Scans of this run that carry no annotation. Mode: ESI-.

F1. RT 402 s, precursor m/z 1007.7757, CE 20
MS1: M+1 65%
|mass/charge|Int.|
|-----|-----|
|1007.778|999|
|255.231|170|
|751.545|94|
|281.260|41|
|561.904|41|
|752.549|41|
|743.526|34|
|256.222|25|
|488.297|24|
|281.241|24|
|279.232|21|
|157.020|21|
|113.021|20|
|256.236|15|
|238.248|14|
|505.321|13|
|262.224|13|
|487.268|12|
|734.505|12|
|412.266|10|
|725.463|10|
|769.537|10|
|255.299|9|
|492.422|9|
|139.003|8|
|909.592|8|
|257.238|7|

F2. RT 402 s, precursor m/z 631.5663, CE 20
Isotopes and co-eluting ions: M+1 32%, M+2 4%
|mass/charge|Int.|
|-----|-----|
|491.531|999|
|532.549|604|
|590.580|604|
|139.042|516|
|490.424|231|
|191.195|220|

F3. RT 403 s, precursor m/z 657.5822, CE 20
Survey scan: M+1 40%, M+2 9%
|mass/charge|Int.|
|-----|-----|
|657.583|999|
|565.070|47|
|210.808|32|
|615.562|24|
|139.036|20|
|517.515|13|
|274.262|12|
|518.524|10|
|140.042|8|
|430.240|8|
|141.042|7|

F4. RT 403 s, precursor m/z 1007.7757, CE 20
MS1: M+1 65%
|mass/charge|Int.|
|-----|-----|
|1007.774|999|
|255.230|272|
|751.535|227|
|256.238|105|
|281.238|69|
|279.231|34|
|157.013|34|
|1005.781|32|
|231.049|25|
|743.540|23|
|113.028|21|
|469.271|20|
|238.217|18|
|257.247|13|
|495.282|13|
|249.070|12|
|769.566|12|

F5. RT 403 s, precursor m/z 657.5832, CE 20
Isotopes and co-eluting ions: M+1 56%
|mass/charge|Int.|
|-----|-----|
|657.581|999|
|139.036|223|
|404.885|32|
|241.229|28|
|631.584|16|
|631.552|15|
|283.237|13|
|185.010|10|
|139.067|10|

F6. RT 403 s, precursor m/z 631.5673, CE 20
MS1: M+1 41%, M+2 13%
|mass/charge|Int.|
|-----|-----|
|631.569|999|
|589.555|37|
|139.038|27|
|109.989|18|
|139.025|17|
|516.667|16|
|263.300|15|
|183.777|13|

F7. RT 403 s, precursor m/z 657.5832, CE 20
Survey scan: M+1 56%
|mass/charge|Int.|
|-----|-----|
|657.583|999|
|518.562|13|
|279.233|9|
|517.522|9|
|294.183|7|
|139.038|7|
|646.597|7|
|120.976|6|

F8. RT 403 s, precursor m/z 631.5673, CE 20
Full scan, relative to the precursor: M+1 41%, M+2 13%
|mass/charge|Int.|
|-----|-----|
|631.564|999|
|214.211|27|
|581.984|16|

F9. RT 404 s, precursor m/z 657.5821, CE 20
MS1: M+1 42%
|mass/charge|Int.|
|-----|-----|
|657.578|999|
|518.535|18|
|140.011|16|
|195.093|14|
|343.291|10|
|640.441|10|
|517.548|9|
|168.090|8|
|360.794|8|
|100.937|8|

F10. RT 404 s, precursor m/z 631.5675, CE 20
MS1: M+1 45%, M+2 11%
|mass/charge|Int.|
|-----|-----|
|631.573|999|
|491.537|125|
|139.037|48|
|264.166|44|
|142.821|24|
|177.956|22|
|509.052|22|
|492.531|20|

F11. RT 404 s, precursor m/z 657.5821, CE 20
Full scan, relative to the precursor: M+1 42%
|mass/charge|Int.|
|-----|-----|
|657.582|999|
|139.037|44|
|517.537|33|
|630.234|9|
|422.926|9|
|199.188|6|
|398.008|5|

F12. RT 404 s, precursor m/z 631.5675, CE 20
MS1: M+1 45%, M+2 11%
|mass/charge|Int.|
|-----|-----|
|631.561|999|
|139.046|28|
|568.396|25|
|491.499|24|

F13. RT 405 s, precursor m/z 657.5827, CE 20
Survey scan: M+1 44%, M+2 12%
|mass/charge|Int.|
|-----|-----|
|657.578|999|
|518.556|30|
|613.575|22|
|517.529|20|
|100.057|17|
|384.724|14|
|462.545|10|
|111.005|8|
|646.219|8|
|408.257|8|
|248.955|7|
|519.540|7|
|178.845|6|
|280.065|6|
|451.996|6|
|654.101|5|

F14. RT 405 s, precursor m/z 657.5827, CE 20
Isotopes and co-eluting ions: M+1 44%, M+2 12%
|mass/charge|Int.|
|-----|-----|
|657.581|999|
|574.584|17|
|139.041|16|
|153.092|16|
|517.529|8|
|185.224|6|
|654.800|6|

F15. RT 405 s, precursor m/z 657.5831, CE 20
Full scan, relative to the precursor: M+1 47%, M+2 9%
|mass/charge|Int.|
|-----|-----|
|657.588|999|
|517.538|35|
|615.562|21|
|186.132|11|
|518.529|10|
|107.023|10|
|613.607|8|

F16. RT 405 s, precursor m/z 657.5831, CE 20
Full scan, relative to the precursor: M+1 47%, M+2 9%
|mass/charge|Int.|
|-----|-----|
|657.577|999|
|139.047|29|
|654.617|21|
|519.550|15|
|397.373|8|
|360.997|7|
|300.920|7|
|111.079|6|
|543.922|6|

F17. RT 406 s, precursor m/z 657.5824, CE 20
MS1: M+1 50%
|mass/charge|Int.|
|-----|-----|
|657.586|999|
|207.236|44|
|518.535|18|
|139.042|16|
|624.195|15|
|100.002|13|

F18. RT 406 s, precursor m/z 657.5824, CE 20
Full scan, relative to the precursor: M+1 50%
|mass/charge|Int.|
|-----|-----|
|657.580|999|
|519.523|17|
|558.554|17|
|204.950|9|
|113.992|8|
|139.034|8|
|517.553|8|
|615.559|7|
|139.042|7|
|517.525|7|
|655.634|7|

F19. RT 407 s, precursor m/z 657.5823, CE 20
|mass/charge|Int.|
|-----|-----|
|657.582|999|
|139.036|61|
|647.275|28|
|601.585|17|
|454.662|15|
|270.205|14|
|176.842|10|
|137.856|9|
|216.967|9|

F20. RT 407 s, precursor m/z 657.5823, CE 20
|mass/charge|Int.|
|-----|-----|
|657.584|999|
|139.028|125|
|241.203|25|
|617.582|16|
|203.827|14|
|193.965|13|
|419.266|13|
|517.526|12|

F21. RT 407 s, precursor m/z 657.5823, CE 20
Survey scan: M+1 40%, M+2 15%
|mass/charge|Int.|
|-----|-----|
|657.590|999|
|557.561|43|
|243.736|42|
|409.227|37|
|526.238|30|
|343.169|29|
|458.741|27|
|498.967|26|
|111.870|22|
|275.210|20|
|100.106|19|
|139.885|19|

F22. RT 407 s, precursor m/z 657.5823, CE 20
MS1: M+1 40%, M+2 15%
|mass/charge|Int.|
|-----|-----|
|657.582|999|
|139.039|98|
|517.545|54|
|615.548|28|
|630.607|28|
|251.108|22|

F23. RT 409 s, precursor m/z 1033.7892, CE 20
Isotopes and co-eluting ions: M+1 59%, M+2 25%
|mass/charge|Int.|
|-----|-----|
|1033.797|999|
|255.236|210|
|283.267|102|
|279.230|67|
|157.015|64|
|777.549|44|
|383.343|37|
|778.567|35|
|680.630|33|
|256.236|33|
|323.243|26|
|280.226|24|
|257.244|21|
|1031.821|21|
|771.569|20|
|284.265|19|
|515.308|17|
|608.383|17|
|751.539|16|
|772.565|16|
|795.584|15|
|513.429|14|
|351.255|12|
|281.246|12|
|516.299|12|
|692.988|11|
|752.543|11|
|747.579|11|
|796.567|11|
|281.168|10|
|133.002|10|
|295.273|10|
|117.118|9|
|675.503|9|
|231.049|9|
|324.265|9|

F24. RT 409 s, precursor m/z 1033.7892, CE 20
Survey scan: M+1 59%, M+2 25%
|mass/charge|Int.|
|-----|-----|
|1033.792|999|
|255.236|498|
|283.272|138|
|279.239|131|
|777.557|127|
|283.256|57|
|680.633|44|
|681.649|40|
|256.236|36|
|238.252|28|
|749.522|24|
|592.633|24|
|249.062|23|
|139.001|22|
|157.013|21|

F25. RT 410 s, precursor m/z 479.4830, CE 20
|mass/charge|Int.|
|-----|-----|
|479.489|999|
|479.676|86|
|479.595|29|
|478.169|17|

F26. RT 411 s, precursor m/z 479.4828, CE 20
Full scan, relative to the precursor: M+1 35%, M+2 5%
|mass/charge|Int.|
|-----|-----|
|479.488|999|
|176.838|20|
|334.265|17|

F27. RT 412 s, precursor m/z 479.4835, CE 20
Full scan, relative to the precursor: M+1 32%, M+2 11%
|mass/charge|Int.|
|-----|-----|
|479.478|999|
|445.404|32|
|307.302|27|
|464.423|23|
|379.668|14|

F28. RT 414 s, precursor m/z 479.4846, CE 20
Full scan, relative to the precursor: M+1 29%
|mass/charge|Int.|
|-----|-----|
|279.957|999|
|194.922|571|
|278.322|532|
|158.057|467|
|215.782|415|
|205.198|350|
|179.001|234|
|266.891|234|

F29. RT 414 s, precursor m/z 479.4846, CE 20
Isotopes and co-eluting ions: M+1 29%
|mass/charge|Int.|
|-----|-----|
|479.488|999|
|461.467|63|
|192.148|35|
|189.156|33|
|196.963|32|
|102.984|28|

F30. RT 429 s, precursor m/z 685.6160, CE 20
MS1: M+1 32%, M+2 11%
|mass/charge|Int.|
|-----|-----|
|685.607|999|
|139.036|46|
|222.090|46|
|139.046|35|
|269.256|31|
|274.243|27|
|115.073|26|
|161.966|26|
|303.683|26|
|529.102|26|
|387.096|23|
|546.572|20|

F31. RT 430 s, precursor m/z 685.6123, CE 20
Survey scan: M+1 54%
|mass/charge|Int.|
|-----|-----|
|685.614|999|
|139.035|210|
|412.826|92|
|106.937|77|
|585.604|37|
|601.550|24|
|174.090|23|
|607.715|22|
|217.251|20|
|540.323|20|
|103.964|19|
|144.133|19|
|252.897|19|
|545.566|19|

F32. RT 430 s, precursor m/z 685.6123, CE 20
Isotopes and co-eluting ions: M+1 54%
|mass/charge|Int.|
|-----|-----|
|685.614|999|
|409.452|36|
|296.234|24|
|139.033|19|
|545.546|14|

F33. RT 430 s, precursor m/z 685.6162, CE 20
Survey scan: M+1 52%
|mass/charge|Int.|
|-----|-----|
|685.617|999|
|545.559|66|
|139.043|38|
|651.398|38|
|395.038|34|
|674.567|28|
|661.601|21|
|222.132|20|
|394.941|19|
|546.576|18|
|173.185|15|
|377.362|14|
|259.055|12|
|424.380|11|
|477.807|11|
|269.246|9|

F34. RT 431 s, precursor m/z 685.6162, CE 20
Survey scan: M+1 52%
|mass/charge|Int.|
|-----|-----|
|685.610|999|
|140.033|29|
|643.606|27|
|683.747|26|
|450.992|21|
|570.587|19|
|139.039|17|
|545.582|16|
|673.813|15|
|592.186|11|

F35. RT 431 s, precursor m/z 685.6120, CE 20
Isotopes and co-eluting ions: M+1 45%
|mass/charge|Int.|
|-----|-----|
|685.617|999|
|139.038|34|
|279.236|26|
|153.993|19|
|586.627|13|
|114.870|12|
|545.538|10|

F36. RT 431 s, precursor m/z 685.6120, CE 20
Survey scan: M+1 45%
|mass/charge|Int.|
|-----|-----|
|685.610|999|
|482.123|18|
|533.902|13|
|642.702|12|
|200.930|8|
|392.000|8|
|139.033|7|
|153.014|6|
|474.148|6|

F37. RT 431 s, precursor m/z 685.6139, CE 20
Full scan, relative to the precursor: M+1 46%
|mass/charge|Int.|
|-----|-----|
|685.615|999|
|660.623|51|
|545.573|43|
|264.217|21|
|280.251|20|
|394.371|17|
|377.456|15|
|269.243|13|
|631.537|13|
|671.483|13|
|139.041|12|
|105.132|12|
|659.575|11|
|586.593|10|
|250.137|9|

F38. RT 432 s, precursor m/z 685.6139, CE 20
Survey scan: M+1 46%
|mass/charge|Int.|
|-----|-----|
|685.617|999|
|645.615|32|
|546.553|30|
|629.605|29|
|600.407|12|
|139.044|12|
|657.215|10|
|545.566|7|

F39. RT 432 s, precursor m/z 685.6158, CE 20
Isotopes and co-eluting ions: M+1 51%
|mass/charge|Int.|
|-----|-----|
|685.611|999|
|139.040|54|
|636.082|14|
|246.729|12|
|617.538|11|
|269.240|10|
|482.072|9|
|154.869|9|

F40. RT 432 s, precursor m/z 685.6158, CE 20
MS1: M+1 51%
|mass/charge|Int.|
|-----|-----|
|685.614|999|
|139.041|21|
|403.137|21|
|269.263|15|
|545.072|15|
|155.109|11|
|255.232|10|
|545.551|10|
|546.557|10|
|477.920|9|
|585.581|9|
|423.370|8|

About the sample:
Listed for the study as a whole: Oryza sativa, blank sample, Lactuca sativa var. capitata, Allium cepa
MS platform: Waters Xevo G2 Q-Tof
This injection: organism: Zingiber mioga; tissue: spike inflorescence
Dataset: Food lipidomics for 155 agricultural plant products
